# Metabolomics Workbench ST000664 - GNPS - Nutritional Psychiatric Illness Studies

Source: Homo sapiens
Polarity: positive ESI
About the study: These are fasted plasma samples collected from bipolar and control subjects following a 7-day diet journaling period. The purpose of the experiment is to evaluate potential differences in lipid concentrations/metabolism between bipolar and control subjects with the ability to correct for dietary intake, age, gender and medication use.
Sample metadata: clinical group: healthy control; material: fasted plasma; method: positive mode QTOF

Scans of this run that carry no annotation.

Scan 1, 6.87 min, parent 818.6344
strong (>30%): 760.578
medium (5-30%): 184.073

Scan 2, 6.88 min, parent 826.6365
strong (>30%): 768.585
medium (5-30%): 184.073 826.636

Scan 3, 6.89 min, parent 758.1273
strong (>30%): 184.073

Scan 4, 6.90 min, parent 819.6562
strong (>30%): 761.583
medium (5-30%): 184.073 760.580

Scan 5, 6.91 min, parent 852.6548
strong (>30%): 794.600
medium (5-30%): 184.073 852.650

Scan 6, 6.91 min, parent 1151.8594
strong (>30%): 760.579 761.584 782.561 783.561 1151.860
medium (5-30%): 184.073
weak (<5%): 723.481

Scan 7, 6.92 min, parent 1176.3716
strong (>30%): 760.578 782.564 1176.354
medium (5-30%): 184.073 758.561 761.577 762.598 783.563 784.574 794.606 795.605 810.584 832.583 834.596

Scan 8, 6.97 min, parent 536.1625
strong (>30%): 281.051 503.105 536.161
medium (5-30%): 147.066 221.085 299.062 326.966 341.018 415.036 519.136
weak (<5%): 149.045

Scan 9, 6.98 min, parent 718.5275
strong (>30%): 577.515
medium (5-30%): 184.074

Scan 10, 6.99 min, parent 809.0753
strong (>30%): 184.074
medium (5-30%): 603.530 625.513 626.513 749.503 750.505 786.596 787.598 788.602 789.601 809.072

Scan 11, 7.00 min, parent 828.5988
strong (>30%): 770.598 828.604
medium (5-30%): 184.074

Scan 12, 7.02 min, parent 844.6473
strong (>30%): 786.595
medium (5-30%): 184.073 844.646

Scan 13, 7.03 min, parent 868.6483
strong (>30%): 810.596
medium (5-30%): 184.073 868.647

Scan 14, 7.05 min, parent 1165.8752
strong (>30%): 760.587 786.596 787.596
medium (5-30%): 184.073 758.569 759.567 761.580 809.571 810.594 1165.868
weak (<5%): 782.557 810.553

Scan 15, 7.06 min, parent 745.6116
strong (>30%): 184.074 604.536 745.603
medium (5-30%): 603.533

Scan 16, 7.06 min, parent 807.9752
strong (>30%): 184.074 786.598 787.601
medium (5-30%): 625.519 749.505 788.606
weak (<5%): 185.075

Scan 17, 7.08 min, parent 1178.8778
strong (>30%): 786.596
medium (5-30%): 184.073 760.580 761.577 787.601 809.575 810.599 811.600 1178.866
weak (<5%): 788.608 808.586

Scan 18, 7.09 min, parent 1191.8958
strong (>30%): 786.597 787.600 810.594
medium (5-30%): 184.074 788.603 808.577 809.575 811.602 1191.883

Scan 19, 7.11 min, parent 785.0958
strong (>30%): 184.074
medium (5-30%): 185.077 723.485 760.578 761.582 782.559 783.563

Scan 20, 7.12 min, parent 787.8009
strong (>30%): 184.074 185.077
medium (5-30%): 125.002 184.964 785.074
weak (<5%): 525.372

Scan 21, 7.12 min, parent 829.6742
strong (>30%): 184.074 829.671
medium (5-30%): 771.605 787.598
weak (<5%): 185.077 770.600 811.660 826.991

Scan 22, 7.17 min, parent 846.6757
strong (>30%): 788.602
medium (5-30%): 184.073 787.598

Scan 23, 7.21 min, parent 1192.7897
strong (>30%): 1192.793
medium (5-30%): 259.168 534.524 1007.580 1063.645 1119.702 1175.766
weak (<5%): 535.526 552.534 786.589 787.596 843.542 897.578 989.567

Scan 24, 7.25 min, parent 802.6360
strong (>30%): 744.586
medium (5-30%): 184.072
weak (<5%): 742.564

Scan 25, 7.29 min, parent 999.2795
strong (>30%): 999.284
medium (5-30%): 355.069 356.070 371.101 372.102 429.087 430.087 445.118 446.118 964.246
weak (<5%): 281.051 341.018 503.108 504.113

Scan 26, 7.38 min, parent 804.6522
strong (>30%): 746.601
medium (5-30%): 184.073 804.646

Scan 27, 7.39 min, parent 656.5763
strong (>30%): 621.541
medium (5-30%): 341.303 355.283 639.557 656.585

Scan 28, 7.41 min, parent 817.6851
strong (>30%): 184.072 759.631
medium (5-30%): 759.563
weak (<5%): 465.338

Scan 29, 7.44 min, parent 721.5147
strong (>30%): 580.534
medium (5-30%): 579.531

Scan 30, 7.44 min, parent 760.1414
strong (>30%): 184.073

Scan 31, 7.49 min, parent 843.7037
strong (>30%): 785.648
medium (5-30%): 184.073 843.698

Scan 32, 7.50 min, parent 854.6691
strong (>30%): 796.615
medium (5-30%): 184.073 854.664

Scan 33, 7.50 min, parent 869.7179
strong (>30%): 811.662
medium (5-30%): 184.073 869.711

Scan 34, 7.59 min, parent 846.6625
strong (>30%): 788.611
medium (5-30%): 184.074 846.657

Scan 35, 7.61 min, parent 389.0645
strong (>30%): 195.036
medium (5-30%): 116.968 371.052 389.063

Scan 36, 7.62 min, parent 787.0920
strong (>30%): 184.073
medium (5-30%): 185.076

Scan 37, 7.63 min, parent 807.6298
strong (>30%): 807.629
medium (5-30%): 624.563 748.555
weak (<5%): 184.073

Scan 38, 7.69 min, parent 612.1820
strong (>30%): 357.067 577.509 612.180
medium (5-30%): 281.048 313.278 315.275 337.268 338.274 339.280 355.066 356.069 402.981 522.608 576.507

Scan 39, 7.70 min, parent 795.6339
strong (>30%): 795.626
medium (5-30%): 612.566 736.554
weak (<5%): 184.073

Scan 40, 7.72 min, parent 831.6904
strong (>30%): 773.642 831.688
medium (5-30%): 184.073

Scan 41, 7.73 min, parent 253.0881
strong (>30%): 59.063 116.968 195.036
medium (5-30%): 134.979 253.090

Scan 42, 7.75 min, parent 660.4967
strong (>30%): 483.386
medium (5-30%): 117.039 285.170 287.239 339.286 361.274 625.447 625.475 625.521 643.489 643.521 660.504
weak (<5%): 337.272

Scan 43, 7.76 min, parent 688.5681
strong (>30%): 341.305 495.402 688.567
medium (5-30%): 229.145 245.139 509.417 511.399 523.433 525.410 537.450
weak (<5%): 465.393 481.388 539.424

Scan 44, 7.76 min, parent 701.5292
strong (>30%): 701.529
medium (5-30%): 59.063
weak (<5%): 184.074 581.545 603.531

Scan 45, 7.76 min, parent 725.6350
strong (>30%): 725.630
medium (5-30%): 59.062 664.466
weak (<5%): 325.212 496.281 542.485 628.512 643.491 643.511 663.460 663.487 665.457 666.483 723.322

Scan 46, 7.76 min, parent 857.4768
strong (>30%): 195.036 799.658 857.477
medium (5-30%): 184.072

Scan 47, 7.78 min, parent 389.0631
strong (>30%): 195.036
medium (5-30%): 116.968 371.053 389.065
weak (<5%): 134.979

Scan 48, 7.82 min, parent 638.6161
strong (>30%): 603.520
medium (5-30%): 283.263 311.297 337.272 338.276 339.283 340.292 341.294 621.536
weak (<5%): 620.602

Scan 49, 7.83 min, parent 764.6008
strong (>30%): 764.600
medium (5-30%): 184.073 579.528
weak (<5%): 185.076 186.078

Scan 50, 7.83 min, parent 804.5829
strong (>30%): 804.584
medium (5-30%): 184.073 385.273 420.323 663.574 746.599
weak (<5%): 322.352 335.332 508.281 745.487 761.546 786.576 787.683 799.659

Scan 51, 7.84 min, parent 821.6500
strong (>30%): 821.644
medium (5-30%): 638.581 762.569 763.598
weak (<5%): 184.073

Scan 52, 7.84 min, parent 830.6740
strong (>30%): 772.615 830.667
medium (5-30%): 184.072 385.270
weak (<5%): 446.337

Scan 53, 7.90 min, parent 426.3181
strong (>30%): 426.319
medium (5-30%): 162.948 264.270 417.311
weak (<5%): 86.096 118.922 180.959 184.071 236.232 240.028 294.193 307.202 354.874 402.306

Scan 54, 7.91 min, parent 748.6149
strong (>30%): 607.560 748.614
medium (5-30%): 184.073

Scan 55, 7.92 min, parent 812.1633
strong (>30%): 184.073 750.576 787.660 788.670 793.670 809.643 810.649 812.154
medium (5-30%): 626.584 631.619 652.594 751.574 776.591 777.593

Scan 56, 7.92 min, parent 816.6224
strong (>30%): 184.073 758.564
medium (5-30%): 185.077 186.078 654.635
weak (<5%): 798.683

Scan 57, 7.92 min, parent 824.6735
strong (>30%): 184.073 813.676
medium (5-30%): 652.612 776.591
weak (<5%): 652.590 814.675

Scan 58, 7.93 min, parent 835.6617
strong (>30%): 835.660
medium (5-30%): 652.596 776.588

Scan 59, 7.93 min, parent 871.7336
strong (>30%): 813.680
medium (5-30%): 184.074 871.731

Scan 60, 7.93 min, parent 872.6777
strong (>30%): 814.681
medium (5-30%): 184.073 813.684
